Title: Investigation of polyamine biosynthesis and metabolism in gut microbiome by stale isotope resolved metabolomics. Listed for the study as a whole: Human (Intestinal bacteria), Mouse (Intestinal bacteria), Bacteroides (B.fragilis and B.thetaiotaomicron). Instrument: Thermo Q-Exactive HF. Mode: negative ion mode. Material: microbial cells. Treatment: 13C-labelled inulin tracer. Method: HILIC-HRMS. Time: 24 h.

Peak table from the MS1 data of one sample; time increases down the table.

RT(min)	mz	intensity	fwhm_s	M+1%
3.52	96.9674	1.2e6	8	-
3.52	142.9275	1.0e6	2	-
3.52	112.9831	1.0e6	17	-
3.52	104.0230	7.6e5	5	-
3.52	227.0121	5.7e5	14	-
3.52	116.9571	4.6e5	3	-
3.52	59.0118	4.3e5	5	-
3.52	93.0322	4.0e5	5	-
3.52	62.9952	3.9e5	1	-
3.55	65.0124	2.6e6	5	-
3.55	167.0049	4.4e5	5	-
3.56	142.9275	1.9e6	2	-
3.57	213.9611	6.6e5	18	-
3.58	142.9275	2.2e6	4	-
3.58	100.9832	1.2e6	6	-
3.59	79.9550	1.0e6	2	-
3.61	90.9658	3.6e5	4	-
3.62	98.9644	4.0e5	5	-
3.63	79.9550	1.8e6	2	-
3.63	159.9218	8.7e5	6	-
3.63	122.9377	4.9e5	14	-
3.66	79.9550	1.5e6	3	-
3.73	146.9848	1.8e6	13	-
3.73	168.9608	9.3e5	9	-
3.77	135.9685	8.2e5	11	-
3.77	334.9998	3.6e5	16	-
3.82	165.9833	1.9e6	3	-
3.82	162.9005	4.0e5	7	-
3.83	60.9910	6.6e6	3	-
3.83	87.0064	1.1e6	5	-
3.86	60.9910	2.7e6	1	-
3.86	166.9319	9.2e5	2	-
3.87	167.0503	1.2e6	7	5
3.92	211.0002	1.9e6	36	-
3.92	87.0064	1.2e6	9	-
3.95	167.0485	2.4e6	16	-
3.95	243.1687	4.1e5	9	-
3.99	146.9849	2.2e6	12	-
3.99	167.0465	1.4e6	7	-
3.99	184.9920	6.4e5	9	-
3.99	154.0848	8.5e5	5	14
3.99	90.9658	5.1e5	7	-
4.01	122.9377	1.6e6	3	-
4.03	132.0099	2.1e6	1	-
4.03	122.9378	3.5e6	2	-
4.03	146.9849	1.8e6	3	-
4.03	165.9833	1.4e6	4	-
4.03	229.1531	1.4e6	4	-
4.03	248.0775	1.0e6	3	-
4.03	115.9182	4.9e5	7	-
4.03	124.9335	4.1e5	3	-
4.04	229.9867	7.1e6	11	3
4.04	60.9910	6.5e6	1	-
4.04	213.9918	2.3e6	16	-
4.04	126.9504	2.3e6	1	-
4.04	186.8818	8.5e5	4	-
4.04	171.0636	5.6e5	3	-
4.04	152.8941	4.5e5	3	-
4.04	383.2264	4.3e5	4	-
4.04	316.1317	3.6e5	2	-
4.05	126.9504	9.4e6	2	6
4.05	217.1168	7.7e6	3	-
4.05	87.0428	5.7e6	1	-
4.05	201.1219	5.6e6	3	12
4.05	160.0049	4.7e6	3	7
4.05	89.0221	4.4e6	3	-
4.05	237.1218	4.2e6	7	12
4.05	188.9329	3.5e6	3	-
4.05	157.9892	3.2e6	3	5
4.05	122.0223	3.0e6	2	5
4.05	231.1324	2.8e6	3	17
4.05	88.0098	2.2e6	1	-
4.05	255.0072	2.1e6	2	-
4.05	95.9144	2.0e6	3	-
4.05	144.0099	1.9e6	3	-
4.05	227.1012	1.9e6	3	-
4.05	144.0277	1.9e6	3	-
4.05	65.0124	1.9e6	4	-
4.05	175.9819	1.8e6	3	-
4.05	89.0131	1.8e6	2	-
4.05	110.9555	1.7e6	1	-
4.05	143.0325	1.7e6	2	-
4.05	146.0432	1.5e6	1	-
4.05	84.0068	1.4e6	2	-
4.05	90.0165	1.4e6	1	-
4.05	197.9874	1.3e6	3	-
4.05	105.9767	1.3e6	2	-
4.05	251.1011	1.2e6	3	-
4.05	188.1095	1.2e6	3	-
4.05	146.0256	1.2e6	2	-
4.05	100.0203	1.1e6	3	-
4.05	209.0430	1.1e6	3	-
4.05	75.0065	1.1e6	2	-
4.05	157.0482	1.1e6	2	-
4.05	181.9383	9.9e5	2	-
4.05	129.0169	9.6e5	3	-
4.05	103.0013	9.5e5	2	-
4.05	101.0220	8.3e5	2	-
4.05	103.0377	8.1e5	3	-
4.05	211.0699	7.6e5	3	-
4.05	219.0787	7.5e5	3	-
4.05	99.0064	7.4e5	3	-
4.05	293.1481	7.4e5	4	-
4.05	136.9889	7.4e5	2	-
4.05	279.1324	7.3e5	3	-
4.05	96.9674	7.2e5	1	-
4.05	149.9664	7.2e5	2	-
4.05	110.0223	7.0e5	2	-
4.05	112.9691	6.7e5	2	-
4.05	91.0530	6.6e5	3	-
4.05	215.1375	6.5e5	4	-
4.05	115.0376	6.3e5	4	-
4.05	113.9995	6.3e5	3	-
4.05	116.0151	6.1e5	3	-
4.05	199.0586	5.9e5	3	-
4.05	164.0327	5.9e5	2	-
4.05	76.0099	5.8e5	1	-
4.05	220.9051	5.5e5	3	-
4.05	235.1061	5.4e5	3	-
4.05	151.0046	5.3e5	1	-
4.05	105.0080	5.2e5	2	-
4.05	190.9286	5.2e5	3	-
4.05	92.9451	5.1e5	3	-
4.05	314.1119	5.0e5	4	-
4.05	155.0325	5.0e5	3	-
4.05	259.0734	4.8e5	3	-
4.05	131.0689	4.7e5	4	-
4.05	94.9926	4.4e5	1	-
4.05	252.9755	4.3e5	3	-
4.05	129.9944	4.3e5	2	-
4.05	213.9105	4.3e5	3	-
4.05	179.0325	4.2e5	3	-
4.05	834.6398	4.2e5	2	-
4.05	80.9629	4.1e5	1	-
4.05	249.0889	4.1e5	2	-
4.05	265.1170	4.0e5	3	-
4.05	253.9596	3.9e5	3	-
4.05	86.0047	3.7e5	1	-
4.05	156.0641	3.7e5	3	-
4.05	98.9644	3.7e5	1	-
4.06	110.9733	8.9e6	1	-
4.06	166.9997	1.8e6	1	-
4.06	208.0534	7.5e5	3	-
4.06	117.0533	3.9e5	3	-
4.06	212.0000	3.8e5	3	-
4.06	219.1236	3.6e5	3	-
4.07	255.0436	9.3e5	2	-
4.07	241.0803	4.4e5	3	-
4.07	291.0961	3.7e5	4	-
4.07	258.1434	3.2e6	3	-
4.07	101.0584	3.1e6	6	-
4.07	227.1375	2.1e6	3	-
4.07	300.0107	2.0e6	2	9
4.07	241.0279	1.9e6	2	-
4.07	85.0272	1.9e6	3	-
4.07	89.0495	1.5e6	3	11
4.07	135.0427	1.2e6	2	-
4.07	267.1438	1.1e6	3	-
4.07	91.0562	9.0e5	3	-
4.07	74.0047	8.5e5	3	-
4.07	221.0904	8.1e5	3	-
4.07	243.0346	7.8e5	1	-
4.07	364.1957	7.1e5	3	-
4.07	328.1484	6.8e5	3	-
4.07	506.2327	6.8e5	2	28
4.07	240.1328	5.9e5	2	-
4.07	302.1694	5.8e5	3	-
4.07	88.0462	5.4e5	2	-
4.07	284.1589	5.4e5	3	-
4.07	332.0697	5.4e5	3	-
4.07	272.1590	5.2e5	3	-
4.07	199.1062	4.8e5	2	-
4.07	86.0224	4.7e5	3	-
4.07	512.3738	4.6e5	3	-
4.07	435.1843	4.5e5	3	-
4.07	131.0325	4.5e5	3	-
4.07	400.2162	4.2e5	2	-
4.07	183.0748	4.1e5	2	-
4.07	332.1797	4.1e5	3	-
4.07	165.9976	4.1e5	2	-
4.07	78.9659	4.0e5	3	-
4.07	333.0538	4.0e5	1	-
4.08	244.1277	6.3e6	3	10
4.08	75.0340	5.4e6	3	-
4.08	121.0271	2.1e6	3	7
4.08	249.0479	2.1e6	3	39
4.08	345.1748	2.0e6	3	16
4.08	76.0373	1.9e6	2	-
4.08	225.0855	1.7e6	3	11
4.08	288.1539	1.4e6	3	15
4.08	203.1011	1.3e6	3	12
4.08	213.1218	1.3e6	3	12
4.08	241.1168	9.9e5	3	-
4.08	329.1801	9.6e5	3	20
4.08	241.0705	9.2e5	2	-
4.08	134.0447	8.6e5	3	-
4.08	318.1642	8.6e5	3	-
4.08	218.1201	8.6e5	3	-
4.08	259.1062	8.5e5	3	17
4.08	189.1131	8.4e5	3	-
4.08	274.1383	8.1e5	3	-
4.08	149.0583	8.0e5	3	-
4.08	304.1487	7.7e5	3	-
4.08	277.1167	7.5e5	3	15
4.08	274.1172	7.2e5	3	23
4.08	409.2060	6.4e5	2	56
4.08	218.1008	6.0e5	3	-
4.08	235.0735	6.0e5	3	-
4.08	672.3300	5.8e5	2	26
4.08	286.1745	5.6e5	3	-
4.08	528.2778	5.5e5	2	-
4.08	220.1268	5.4e5	3	-
4.08	343.1955	5.3e5	3	-
4.08	489.2310	5.2e5	2	-
4.08	138.0536	4.9e5	3	-
4.08	377.6896	4.9e5	2	-
4.08	442.2269	4.5e5	2	-
4.08	560.8017	4.3e5	2	60
4.08	376.1829	4.0e5	4	41
4.08	375.1748	3.9e5	3	72
4.08	270.1435	3.9e5	2	-
4.08	502.7713	3.8e5	2	42
4.08	233.1018	5.6e6	3	12
4.08	176.0449	2.8e6	4	-
4.08	192.0640	2.6e6	2	13
4.08	128.0328	2.5e6	5	-
4.08	147.0426	2.0e6	2	-
4.08	133.0481	1.9e6	3	-
4.08	226.1171	1.7e6	3	11
4.08	236.0976	1.4e6	2	24
4.08	180.0640	1.4e6	3	-
4.08	386.6588	1.4e6	2	46
4.08	173.0906	1.3e6	3	-
4.08	249.1331	1.3e6	3	-
4.08	125.0332	1.3e6	3	12
4.08	169.0956	1.2e6	2	-
4.08	137.0331	8.4e5	3	-
4.08	416.8166	8.3e5	3	-
4.08	210.0859	8.3e5	3	-
4.08	177.0482	8.3e5	4	-
4.08	219.0744	8.1e5	3	-
4.08	315.1647	7.8e5	3	-
4.08	374.1686	7.8e5	2	50
4.08	190.0606	7.8e5	2	-
4.08	121.0383	7.7e5	2	-
4.08	253.1280	6.9e5	5	-
4.08	129.0533	6.9e5	3	-
4.08	301.1490	6.6e5	2	-
4.08	150.0567	6.6e5	1	-
4.08	395.2011	6.2e5	2	-
4.08	473.2031	6.0e5	2	23
4.08	148.0413	5.9e5	2	-
4.08	158.9225	5.7e5	2	-
4.08	553.2257	5.2e5	3	37
4.08	188.0538	4.8e5	2	-
4.08	158.0797	4.7e5	2	-
4.08	206.0467	4.7e5	5	-
4.08	340.6821	4.6e5	2	-
4.08	212.1014	4.5e5	3	-
4.08	71.0116	4.5e5	6	-
4.08	153.0644	4.4e5	2	-
4.08	174.0535	3.9e5	7	-
4.08	499.2486	3.7e5	2	-
4.08	204.0641	3.7e5	3	-
4.09	174.0382	1.8e6	3	13
4.09	179.0550	1.5e6	4	-
4.11	91.0197	1.1e6	3	-
4.12	104.0230	5.3e5	7	-
4.13	61.9863	5.8e6	3	-
4.13	65.0124	4.1e6	6	-
4.13	91.0197	2.2e6	1	-
4.13	150.0568	1.1e6	7	-
4.13	59.0118	1.1e6	5	-
4.14	151.0601	3.6e5	9	-
4.17	89.0221	4.8e6	3	-
4.17	101.0584	2.5e6	2	-
4.17	115.0740	1.4e6	2	-
4.17	59.0118	1.3e6	2	-
4.17	110.9556	1.0e6	4	-
4.17	62.9952	6.9e5	5	-
4.17	93.0322	6.6e5	6	6
4.18	111.0176	1.8e6	2	-
4.20	61.9862	7.5e6	3	-
4.20	111.0176	4.3e6	3	4
4.20	91.0197	3.7e6	3	2
4.20	68.9936	2.9e6	4	-
4.20	130.0849	2.8e6	7	-
4.20	199.0698	1.2e6	8	8
4.20	59.0118	1.2e6	5	-
4.20	75.0065	1.1e6	2	-
4.20	93.0322	8.2e5	1	-
4.20	94.9782	7.0e5	2	-
4.20	94.9607	3.8e5	5	-
4.21	128.0328	2.9e6	7	-
4.23	89.0221	6.9e6	3	-
4.25	65.0124	3.2e6	5	-
4.25	111.0176	2.6e6	3	-
4.25	134.0447	1.6e6	3	-
4.25	61.9862	4.8e6	2	-
4.25	68.9936	1.7e6	5	-
4.27	61.9863	4.0e6	2	-
4.29	93.0322	5.7e5	5	-
4.29	101.0584	2.8e6	5	-
4.30	65.0124	4.9e6	5	5
4.30	130.0849	2.2e6	3	-
4.30	115.0740	1.9e6	7	-
4.30	165.0383	1.5e6	10	-
4.30	100.9832	1.4e6	3	-
4.30	173.0905	8.5e5	9	9
4.30	75.0065	6.3e5	5	-
4.30	85.0020	5.8e5	6	-
4.30	145.9892	5.4e5	7	-
4.30	266.0870	3.8e5	9	16
4.31	61.9862	7.0e6	1	-
4.31	162.0205	3.7e5	10	-
4.32	134.0447	2.5e6	4	12
4.32	91.0198	1.5e6	1	-
4.32	143.1052	7.5e5	2	-
4.32	128.0328	3.5e6	4	-
4.32	159.0749	1.0e6	8	-
4.32	260.1226	4.9e5	10	-
4.32	229.0804	3.9e5	7	13
4.34	62.9952	6.0e5	1	-
4.34	68.9935	1.7e6	2	-
4.34	165.0383	1.2e6	2	-
4.34	143.1052	5.9e5	7	-
4.35	89.0221	4.1e6	3	-
4.35	94.9783	5.9e5	2	-
4.37	61.9862	7.4e6	2	-
4.37	101.0584	2.2e6	2	-
4.37	115.0740	1.4e6	2	-
4.37	100.9832	8.9e5	6	-
4.37	94.9783	8.7e5	3	-
4.38	61.9862	6.2e6	1	-
4.42	130.0848	1.5e6	1	-
4.43	115.0740	1.5e6	5	-
4.43	151.0375	6.0e5	3	-
4.43	227.0122	4.1e5	13	9
4.43	150.0567	3.8e5	4	-
4.44	65.0124	3.4e6	4	-
4.44	91.0197	3.0e6	2	3
4.44	59.0118	2.8e6	5	7
4.44	101.0584	2.2e6	4	-
4.44	121.0270	7.4e5	3	-
4.44	75.0065	5.5e5	7	-
4.45	89.0221	9.5e5	4	-
4.47	134.0447	1.8e6	3	-
4.47	129.0361	7.0e5	5	-
4.47	100.9832	5.2e5	2	-
4.50	91.0197	3.6e6	2	2
4.50	59.0118	2.9e6	3	-
4.50	101.0584	2.8e6	5	7
4.50	68.9935	2.7e6	11	-
4.50	115.0740	1.7e6	3	-
4.50	94.9783	1.3e6	2	-
4.50	100.9832	1.2e6	3	-
4.50	87.0428	9.2e5	17	-
4.50	93.0322	7.7e5	9	7
4.50	121.0270	7.3e5	4	-
4.50	151.0375	6.6e5	5	12
4.50	119.0325	5.7e5	10	-
4.50	146.9634	5.2e5	8	-
4.53	65.0124	3.0e6	2	-
4.55	115.0740	1.2e6	3	-
4.56	147.0467	4.0e5	5	-
4.56	134.0447	4.0e6	3	-
4.56	68.9935	2.1e6	8	-
4.56	115.0740	1.8e6	2	-
4.56	165.0383	1.5e6	43	-
4.56	94.9782	1.0e6	3	-
4.56	121.0270	8.7e5	7	-
4.56	143.1052	7.6e5	10	-
4.56	151.0375	6.6e5	4	-
4.56	150.0567	5.4e5	8	-
4.56	130.0121	4.6e5	10	-
4.56	189.0854	4.0e5	20	-
4.58	202.0695	6.8e5	14	-
4.62	92.9989	7.4e5	1	-
4.63	155.0072	1.6e6	5	-
4.64	94.9782	5.5e5	2	-
4.65	65.0124	2.7e6	2	-
4.65	129.0364	5.2e5	2	-
4.65	91.0197	3.2e6	9	2
4.65	92.9990	2.1e6	2	-
4.65	101.0584	1.9e6	3	-
4.65	59.0118	1.1e6	4	-
4.65	94.9782	8.0e5	5	-
4.68	115.0740	1.5e6	4	-
4.69	164.0691	6.5e6	16	-
4.69	155.0073	1.7e6	4	-
4.69	158.0173	4.8e5	13	-
4.69	150.0567	4.7e5	11	-
4.69	65.0124	2.7e6	2	-
4.69	68.9935	1.5e6	2	-
4.70	115.0740	1.3e6	2	-
4.71	65.0124	3.3e6	4	-
4.71	104.0230	3.8e5	27	4
4.72	68.9936	1.5e6	2	-
4.72	59.0118	9.7e5	7	-
4.73	92.9990	3.2e6	4	2
